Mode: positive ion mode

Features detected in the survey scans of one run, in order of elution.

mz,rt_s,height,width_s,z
716.688,1040,5.5e1,4,-
487.356,1040,4.9e1,3,-
443.327,1040,4.2e1,12,-
570.477,1040,3.3e1,6,-
186.146,1040,2.2e1,6,-
555.435,1040,1.6e1,9,-
338.333,1040,7.8e1,4,-
637.622,1040,6.6e1,8,-
838.812,1040,4.3e1,15,-
906.814,1040,3.0e1,5,-
945.825,1040,2.1e1,5,-
144.980,1041,8.5e1,38,-
698.648,1041,5.1e1,6,-
703.667,1041,3.5e1,8,-
724.651,1041,3.0e1,7,-
447.897,1041,2.1e1,3,-
524.501,1041,7.4e1,4,-
649.620,1041,7.4e1,15,-
614.553,1041,7.2e1,9,-
541.532,1041,4.0e1,6,-
518.461,1041,3.9e1,5,-
355.280,1041,3.1e1,5,-
521.481,1041,3.0e1,4,-
548.501,1042,7.8e1,7,-
591.549,1042,7.7e1,18,-
633.593,1042,7.6e1,16,-
647.611,1042,7.4e1,5,-
628.568,1042,6.7e1,9,-
669.609,1042,4.4e1,4,-
547.481,1042,4.4e1,5,-
696.650,1042,4.2e1,6,-
509.483,1042,3.1e1,6,-
103.956,1042,2.7e1,16,-
486.488,1042,2.1e1,4,-
736.761,1042,1.8e1,5,-
593.572,1042,7.7e1,7,-
553.531,1042,6.7e1,10,-
583.580,1042,4.9e1,5,-
809.829,1042,3.5e1,4,-
752.711,1042,2.3e1,5,-
686.186,1042,2.0e1,5,-
1042.795,1042,1.9e1,6,-
524.509,1043,8.1e1,4,-
718.711,1043,4.8e1,4,-
401.930,1043,3.2e1,9,-
527.416,1043,2.1e1,3,-
486.498,1043,1.8e1,7,-
575.404,1043,4.3e1,3,-
681.697,1043,3.3e1,7,-
507.465,1043,3.2e1,6,-
468.443,1043,2.3e1,14,-
678.665,1044,8.0e1,22,-
609.602,1044,7.7e1,6,-
617.564,1044,7.4e1,5,-
560.508,1044,7.2e1,16,-
615.549,1044,6.0e1,3,-
673.628,1044,5.6e1,6,-
406.319,1044,3.8e1,5,-
685.633,1044,3.0e1,5,-
698.211,1044,2.8e1,3,-
583.862,1044,1.9e1,9,-
476.419,1044,1.8e1,4,-
635.616,1044,7.9e1,16,-
631.576,1044,6.9e1,15,-
776.776,1044,1.9e1,3,-
619.582,1045,8.4e1,15,-
702.853,1045,6.0e1,18,-
600.533,1045,5.5e1,7,-
587.513,1045,5.2e1,21,-
535.496,1045,5.0e1,5,-
528.541,1045,3.0e1,7,-
713.657,1045,2.9e1,5,-
516.436,1045,2.3e1,5,-
700.206,1045,1.6e1,4,-
623.602,1045,8.1e1,4,-
574.525,1045,7.5e1,6,-
656.605,1045,6.7e1,2,-
586.520,1045,6.1e1,5,-
352.356,1045,6.1e1,3,-
629.564,1045,5.8e1,9,-
661.612,1045,5.6e1,5,-
687.646,1045,4.3e1,4,-
683.605,1045,3.5e1,4,-
355.273,1045,2.5e1,7,-
313.230,1045,2.2e1,4,-
1074.732,1045,1.6e1,3,-
579.550,1046,8.3e1,23,-
651.642,1046,7.0e1,10,-
637.629,1046,6.8e1,16,-
702.673,1046,6.5e1,11,-
694.693,1046,5.1e1,12,-
487.354,1046,4.5e1,3,-
673.881,1046,3.0e1,4,-
684.196,1046,2.6e1,7,-
731.713,1046,2.3e1,9,-
530.841,1046,2.1e1,6,-
716.681,1046,5.9e1,3,1
730.693,1046,4.8e1,15,-
533.470,1046,4.2e1,11,-
679.670,1046,3.8e1,5,-
744.725,1046,3.6e1,3,-
689.654,1046,3.5e1,4,-
777.550,1046,3.2e1,3,-
492.445,1046,3.0e1,5,-
605.882,1046,2.8e1,6,-
1006.734,1046,2.3e1,3,-
887.728,1046,1.5e1,5,-
656.594,1047,7.1e1,7,-
721.570,1047,6.2e1,4,-
611.597,1047,6.2e1,7,-
157.080,1047,5.5e1,17,-
570.579,1047,4.4e1,5,-
525.508,1047,4.3e1,4,-
599.501,1047,4.2e1,5,-
537.900,1047,2.7e1,12,-
500.514,1047,2.4e1,8,-
470.470,1047,2.1e1,10,-
663.642,1047,6.4e1,12,-
686.649,1047,6.4e1,4,-
572.505,1047,5.1e1,2,-
667.638,1047,4.9e1,4,-
506.459,1047,4.3e1,22,-
326.881,1047,1.7e1,4,-
670.608,1048,6.4e1,16,-
498.491,1048,4.7e1,8,-
496.476,1048,4.4e1,4,-
102.086,1048,1.6e1,5,-
603.546,1048,7.4e1,8,-
698.648,1048,5.0e1,3,-
714.674,1048,4.9e1,3,-
547.488,1048,4.6e1,7,-
541.546,1048,4.1e1,6,-
938.754,1048,3.1e1,5,-
504.438,1048,2.7e1,11,-
493.438,1048,1.7e1,10,-
546.490,1049,6.8e1,25,-
520.472,1049,4.6e1,7,-
763.517,1049,4.0e1,4,-
129.985,1049,3.7e1,31,-
654.569,1049,3.7e1,5,-
672.628,1049,7.3e1,26,-
575.520,1049,6.1e1,5,-
537.511,1049,4.8e1,4,-
699.636,1049,3.9e1,4,-
724.658,1049,3.2e1,4,-
760.745,1049,3.0e1,5,-
684.624,1050,6.6e1,7,-
575.509,1050,6.5e1,13,-
615.546,1050,6.3e1,10,-
585.511,1050,4.1e1,3,-
528.531,1050,3.9e1,5,-
543.456,1050,2.5e1,4,-
747.715,1050,1.8e1,4,-
136.020,1050,1.7e1,5,-
551.521,1050,7.3e1,17,-
574.511,1050,6.7e1,4,-
563.522,1050,6.2e1,11,-
657.599,1050,4.7e1,11,-
728.680,1050,4.7e1,3,-
1006.744,1050,1.9e1,2,-
534.489,1051,6.9e1,30,-
510.488,1051,6.2e1,6,-
115.084,1051,6.1e1,19,-
698.638,1051,5.1e1,5,-
720.690,1051,4.6e1,6,-
668.608,1051,4.4e1,5,-
509.482,1051,3.1e1,4,-
143.069,1051,2.4e1,4,-
385.295,1051,1.9e1,5,-
542.442,1051,1.9e1,4,-
593.559,1051,7.5e1,7,-
645.585,1051,7.1e1,6,-
647.606,1051,7.1e1,8,-
686.633,1051,5.9e1,8,-
512.508,1051,5.8e1,11,-
572.500,1051,4.5e1,4,-
726.673,1051,3.5e1,9,-
401.935,1051,2.9e1,8,-
545.472,1051,2.8e1,9,-
1042.795,1051,2.7e1,6,-
673.869,1051,2.6e1,6,-
725.649,1051,2.2e1,5,-
735.757,1051,2.0e1,4,-
643.580,1052,5.6e1,13,-
561.504,1052,5.1e1,19,-
535.487,1052,4.1e1,8,-
673.885,1052,3.2e1,4,-
519.465,1052,2.2e1,5,-
505.443,1052,2.1e1,3,-
481.441,1052,2.0e1,3,-
565.532,1052,7.4e1,8,-
623.610,1052,7.1e1,10,-
716.693,1052,4.4e1,5,1
542.560,1052,3.7e1,4,-
742.697,1052,3.0e1,4,-
741.856,1052,2.9e1,7,-
597.496,1052,2.9e1,10,-
681.575,1052,2.6e1,3,-
265.960,1053,8.2e1,23,-
522.488,1053,8.1e1,6,-
633.601,1053,7.2e1,6,-
537.503,1053,5.4e1,11,-
802.785,1053,4.2e1,3,-
494.465,1053,3.5e1,9,-
571.475,1053,3.2e1,6,-
731.712,1053,3.1e1,5,-
703.664,1053,3.0e1,4,-
399.304,1053,3.0e1,9,-
490.422,1053,2.1e1,4,-
902.694,1053,1.8e1,6,-
631.575,1053,7.3e1,3,-
659.612,1053,6.1e1,4,-
508.471,1053,6.1e1,4,-
700.652,1053,5.9e1,12,-
671.615,1053,4.6e1,11,-
763.506,1053,2.6e1,3,-
705.695,1053,2.4e1,3,-
567.544,1054,6.7e1,6,-
577.533,1054,6.4e1,12,-
716.683,1054,5.2e1,7,-
680.694,1054,4.7e1,5,-
525.502,1054,4.2e1,4,-
558.491,1054,4.1e1,4,-
482.461,1054,3.9e1,6,-
521.477,1054,3.9e1,5,-
681.685,1054,3.7e1,6,-
484.471,1054,2.7e1,5,-
509.460,1054,2.6e1,3,-
425.347,1054,2.4e1,6,-
624.624,1054,8.6e1,3,-
662.634,1054,8.6e1,5,-
666.660,1054,7.1e1,9,-
635.612,1054,6.7e1,6,-
720.715,1054,5.2e1,4,-
573.496,1054,4.6e1,3,-
692.698,1055,6.7e1,6,-
647.618,1055,6.1e1,3,-
685.615,1055,5.1e1,13,-
721.579,1055,4.8e1,6,-
722.593,1055,4.2e1,5,-
406.317,1055,3.5e1,5,-
713.634,1055,3.3e1,4,-
683.625,1055,3.1e1,5,-
710.655,1055,3.5e1,7,-
728.689,1055,3.4e1,5,-
694.713,1056,3.8e1,4,-
406.324,1056,3.6e1,10,-
105.954,1056,2.7e1,6,-
243.938,1056,2.6e1,9,-
100.111,1056,5.4e1,3,-
645.596,1056,5.2e1,5,-
802.775,1056,4.9e1,9,-
673.616,1056,4.7e1,6,-
102.125,1056,4.4e1,4,-
597.611,1056,3.4e1,4,-
493.447,1056,1.8e1,4,-
650.647,1057,8.4e1,2,-
718.701,1057,4.9e1,3,-
938.751,1057,4.3e1,11,-
537.908,1057,3.3e1,11,-
855.805,1057,2.9e1,4,-
107.965,1057,2.3e1,12,-
734.761,1057,5.8e1,11,-
702.662,1057,5.7e1,3,-
1178.751,1057,4.7e1,8,-
809.835,1057,4.0e1,7,-
401.928,1057,3.5e1,7,-
742.700,1057,2.9e1,11,-
719.843,1057,2.8e1,3,-
703.847,1057,2.1e1,4,-
572.507,1058,5.2e1,7,-
781.184,1058,4.8e1,3,-
870.761,1058,4.6e1,13,-
698.631,1058,4.1e1,4,-
712.659,1058,3.4e1,7,-
945.819,1058,3.2e1,3,-
651.855,1058,3.0e1,12,-
686.416,1058,2.5e1,3,-
584.485,1058,2.5e1,9,-
991.770,1058,2.4e1,5,-
1043.821,1058,1.8e1,7,-
1110.772,1058,6.1e1,7,-
541.539,1058,3.1e1,4,-
545.461,1058,2.9e1,5,-
707.713,1058,2.1e1,2,-
940.782,1058,1.7e1,5,-
548.503,1059,6.5e1,5,-
611.608,1059,5.0e1,7,-
1246.743,1059,4.6e1,4,-
1006.729,1059,3.8e1,7,-
547.484,1059,3.8e1,9,-
720.701,1059,3.8e1,5,-
673.873,1059,3.7e1,5,-
605.894,1059,3.6e1,8,-
514.515,1059,3.2e1,3,-
447.901,1059,2.9e1,10,-
507.466,1059,2.5e1,5,-
1042.784,1059,7.0e1,10,-
728.699,1059,3.9e1,4,-
533.472,1059,3.4e1,5,-
583.858,1059,3.1e1,3,-
1382.699,1059,3.0e1,6,-
708.498,1059,2.9e1,5,-
617.563,1060,6.7e1,12,-
567.551,1060,6.6e1,8,-
577.541,1060,5.9e1,6,-
591.554,1060,5.9e1,5,-
670.621,1060,5.5e1,9,-
462.848,1060,1.9e1,8,-
540.531,1060,8.4e1,4,-
628.561,1060,7.2e1,5,-
619.582,1060,7.0e1,4,-
575.520,1060,6.4e1,6,-
647.606,1060,6.3e1,4,-
600.531,1060,5.8e1,3,-
679.669,1060,5.0e1,6,-
570.579,1060,4.6e1,4,-
584.595,1060,3.9e1,7,-
544.475,1060,3.6e1,10,-
1210.685,1060,2.8e1,6,-
539.524,1061,5.8e1,19,-
510.498,1061,5.3e1,4,-
555.558,1061,4.1e1,3,-
509.473,1061,3.1e1,5,-
871.747,1061,1.8e1,9,-
675.648,1061,5.1e1,8,-
625.625,1061,4.2e1,5,-
559.483,1061,3.5e1,4,-
556.568,1061,3.2e1,4,-
741.859,1061,3.2e1,5,-
631.577,1062,7.5e1,10,-
573.503,1062,4.3e1,9,-
599.519,1062,4.0e1,7,-
531.450,1062,2.3e1,3,-
1142.700,1062,2.2e1,3,-
605.563,1062,7.4e1,7,-
688.651,1062,6.6e1,15,-
560.501,1062,6.6e1,12,-
613.525,1062,4.1e1,5,-
614.542,1063,8.7e1,8,-
647.614,1063,6.7e1,7,-
577.533,1063,5.8e1,7,-
673.623,1063,5.8e1,5,-
721.580,1063,5.5e1,5,-
569.579,1063,4.3e1,6,-
712.650,1063,3.7e1,4,-
809.828,1063,3.1e1,4,-
625.524,1063,2.6e1,5,-
481.431,1063,1.8e1,5,-
652.640,1063,8.8e1,5,-
593.569,1063,8.4e1,11,-
607.585,1063,8.3e1,7,-
612.626,1063,4.8e1,9,-
506.460,1063,4.5e1,6,-
732.709,1063,4.1e1,4,-
494.457,1063,3.5e1,4,-
701.665,1063,3.3e1,6,-
694.480,1063,3.1e1,5,-
686.429,1063,2.4e1,4,-
570.469,1063,2.4e1,7,-
773.806,1063,1.9e1,5,-
493.438,1063,1.9e1,3,-
633.593,1064,8.0e1,9,-
536.510,1064,7.8e1,6,-
637.629,1064,7.0e1,5,-
589.534,1064,6.9e1,39,-
666.675,1064,6.7e1,10,-
629.557,1064,6.5e1,7,-
643.572,1064,6.3e1,4,-
561.506,1064,6.0e1,5,-
684.627,1064,5.6e1,11,-
659.599,1064,5.4e1,5,-
525.503,1064,4.3e1,6,-
558.480,1064,4.1e1,7,-
673.884,1064,3.5e1,4,-
786.783,1064,2.4e1,4,-
750.662,1064,1.8e1,5,-
638.636,1064,7.9e1,3,-
619.573,1064,7.7e1,6,-
642.571,1064,6.7e1,4,-
704.688,1064,6.1e1,7,-
718.697,1064,5.3e1,8,-
586.519,1064,5.1e1,13,-
657.595,1064,4.9e1,8,-
537.512,1064,4.6e1,5,-
572.507,1064,4.2e1,6,-
802.782,1064,4.1e1,5,-
481.446,1064,1.8e1,4,-
696.474,1064,1.6e1,3,-
690.671,1065,8.7e1,9,-
591.552,1065,7.7e1,5,-
523.492,1065,5.3e1,9,-
496.479,1065,4.8e1,5,-
597.602,1065,4.3e1,6,-
532.485,1065,4.2e1,4,-
484.476,1065,2.5e1,7,-
588.537,1065,8.2e1,18,-
595.573,1065,8.1e1,5,-
553.540,1065,7.1e1,10,-
603.544,1065,6.8e1,11,-
